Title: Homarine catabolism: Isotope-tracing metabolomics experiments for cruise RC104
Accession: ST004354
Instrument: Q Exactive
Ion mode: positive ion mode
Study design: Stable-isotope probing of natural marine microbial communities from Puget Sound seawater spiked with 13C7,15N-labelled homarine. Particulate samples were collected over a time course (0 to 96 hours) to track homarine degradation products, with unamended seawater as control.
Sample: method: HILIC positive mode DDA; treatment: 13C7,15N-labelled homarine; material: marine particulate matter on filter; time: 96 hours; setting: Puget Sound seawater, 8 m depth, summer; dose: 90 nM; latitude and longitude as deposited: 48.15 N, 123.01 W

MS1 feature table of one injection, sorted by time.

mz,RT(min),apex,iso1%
256.165,2.39,2.7e4,-
302.159,2.39,2.7e4,-
566.281,2.39,2.7e4,-
342.175,2.39,2.7e4,-
311.148,2.39,2.7e4,-
362.180,2.39,2.6e4,-
265.143,2.39,2.6e4,-
450.233,2.39,2.6e4,-
125.071,2.39,2.6e4,-
185.081,2.39,2.4e4,-
318.154,2.39,2.4e4,-
212.128,2.39,2.4e4,-
340.160,2.39,2.4e4,-
448.217,2.39,2.4e4,-
414.248,2.39,2.2e4,-
430.243,2.39,2.2e4,-
115.054,2.39,2.2e4,-
128.062,2.39,2.2e4,-
315.300,2.39,2.1e4,-
402.212,2.39,2.1e4,-
200.128,2.39,2.1e4,-
220.118,2.39,2.1e4,-
363.179,2.39,2.1e4,-
226.107,2.39,2.0e4,-
136.076,2.39,1.9e4,-
198.112,2.39,1.8e4,-
184.097,2.39,1.8e4,-
346.186,2.40,7.7e4,-
314.180,2.40,7.6e4,-
552.301,2.40,6.3e4,-
132.102,2.40,6.0e4,-
156.102,2.40,5.3e4,-
233.149,2.40,4.9e4,-
312.201,2.40,4.6e4,-
110.060,2.40,4.4e4,-
215.128,2.40,4.0e4,-
433.168,2.40,3.9e4,-
179.081,2.40,3.9e4,-
246.133,2.40,3.8e4,-
456.244,2.40,3.6e4,-
557.256,2.40,3.6e4,-
276.180,2.40,3.3e4,-
279.137,2.40,2.9e4,-
460.254,2.40,2.8e4,-
466.228,2.40,2.6e4,-
154.086,2.40,2.5e4,-
96.081,2.40,2.4e4,-
152.070,2.40,2.4e4,-
582.275,2.40,2.4e4,-
700.375,2.40,2.3e4,-
172.097,2.40,2.2e4,-
258.133,2.40,2.2e4,-
434.238,2.40,2.2e4,-
144.102,2.40,2.2e4,-
386.217,2.40,2.2e4,-
392.227,2.40,2.1e4,-
122.547,2.40,2.1e4,-
126.055,2.40,1.8e4,-
180.102,2.40,1.8e4,-
242.138,2.40,1.7e4,-
224.201,2.40,1.5e4,-
412.217,2.42,7.3e4,-
440.249,2.45,7.1e4,-
159.113,2.45,4.0e4,-
142.086,2.45,3.5e4,-
395.191,2.45,3.2e4,-
111.056,2.47,5.4e4,-
329.279,2.47,2.6e4,-
569.299,2.47,2.3e4,-
244.263,2.47,1.8e4,-
143.154,2.47,1.4e4,-
101.071,2.47,1.1e4,-
99.092,2.47,1.0e4,-
298.096,2.50,4.4e4,-
408.222,2.50,2.5e4,-
380.191,2.50,1.8e4,-
78.956,2.50,1.4e4,-
132.065,2.50,1.3e4,-
124.041,2.52,4.6e4,-
292.139,2.52,2.3e4,-
418.176,2.52,1.7e4,-
156.991,2.52,1.2e4,-
215.088,2.52,1.0e4,-
166.046,2.55,3.6e4,-
275.091,2.55,8.9e3,-
165.068,2.57,4.3e4,-
122.006,2.57,2.7e4,-
94.546,2.57,2.6e4,-
120.972,2.57,1.4e4,-
270.154,2.57,9.4e3,-
157.097,2.57,9.1e3,-
128.954,2.59,8.1e4,-
258.181,2.59,3.1e4,-
225.159,2.59,2.5e4,-
180.044,2.59,1.8e4,-
143.048,2.59,1.6e4,-
186.944,2.59,1.5e4,-
192.123,2.59,9.9e3,-
144.927,2.62,2.8e4,-
113.071,2.62,2.1e4,-
175.096,2.64,3.5e4,-
228.144,2.64,1.6e4,-
60.045,2.64,8.9e3,-
213.094,2.64,8.8e3,-
84.058,2.67,2.6e4,-
81.018,2.69,8.9e3,-
139.086,2.72,3.6e4,-
210.133,2.77,2.7e4,-
260.113,2.77,1.7e4,-
96.056,2.77,1.3e4,-
169.133,2.77,1.0e4,-
112.062,2.79,5.0e4,-
228.069,2.79,3.1e4,-
233.112,2.79,2.5e4,-
95.050,2.79,2.2e4,-
318.112,2.79,1.9e4,-
215.089,2.79,1.8e4,-
124.052,2.79,1.0e4,-
127.087,2.79,1.0e4,-
126.077,2.79,9.7e3,-
155.081,2.79,8.8e3,-
149.071,2.81,1.1e4,-
216.094,2.81,1.1e4,-
179.064,2.81,8.6e3,-
89.071,2.84,2.4e4,-
127.050,2.84,1.0e4,-
245.095,2.84,9.7e3,-
68.050,2.86,8.8e3,-
215.089,2.89,1.4e4,-
175.060,2.89,1.1e4,-
212.074,2.89,1.0e4,-
159.030,2.91,8.6e3,-
124.097,2.93,8.8e3,-
124.041,2.96,3.6e4,-
264.108,2.96,2.7e4,-
127.039,2.96,1.1e4,-
278.202,2.96,8.9e3,-
157.049,2.96,8.7e3,-
84.058,2.98,2.9e4,-
167.081,2.98,1.7e4,-
192.944,2.98,1.1e4,-
114.055,3.01,9.7e3,-
238.128,3.01,9.3e3,-
210.097,3.03,1.7e4,-
123.080,3.08,1.4e4,-
101.060,3.11,1.0e4,-
274.176,3.15,9.1e3,-
148.097,3.18,2.1e4,-
84.081,3.18,1.0e4,-
268.147,3.18,9.9e3,-
143.081,3.23,9.7e3,-
202.082,3.28,2.7e4,-
124.044,3.30,1.1e4,-
124.041,3.33,2.9e4,-
225.121,3.33,1.3e4,-
140.082,3.33,1.1e4,-
94.547,3.35,1.6e4,-
160.097,3.38,1.7e4,-
204.142,3.38,1.2e4,-
123.080,3.38,8.5e3,-
87.056,3.40,1.0e4,-
304.186,3.48,9.4e3,-
223.107,3.50,9.4e3,-
134.081,3.52,1.6e4,-
74.061,3.55,2.7e4,-
94.053,3.55,1.0e4,-
139.073,3.57,5.1e4,-
342.175,3.57,9.3e3,-
171.099,3.62,2.6e4,-
82.053,3.62,1.4e4,-
84.058,3.65,2.6e4,-
520.355,3.65,1.0e4,-
197.114,3.67,1.1e4,-
485.333,3.67,1.0e4,-
166.107,3.67,9.5e3,-
233.149,3.69,4.4e4,-
316.188,3.72,1.1e4,-
178.072,3.74,3.9e4,-
279.137,3.74,1.3e4,-
253.106,3.76,2.3e4,26
270.154,3.76,2.0e4,-
132.056,3.76,1.0e4,-
144.065,3.79,3.8e4,-
141.066,3.79,2.8e4,-
279.045,3.79,2.4e4,-
281.149,3.79,1.8e4,-
125.096,3.79,1.2e4,-
170.117,3.81,7.8e4,14
142.123,3.81,3.4e4,-
233.186,3.81,3.2e4,-
168.065,3.81,2.1e4,-
257.063,3.81,1.2e4,-
244.118,3.81,9.4e3,-
84.058,3.84,2.3e4,-
253.128,3.86,1.3e4,-
227.139,3.86,1.0e4,-
93.045,3.89,8.1e4,-
188.128,3.89,6.2e4,10
128.071,3.89,4.2e4,-
165.068,3.89,3.1e4,-
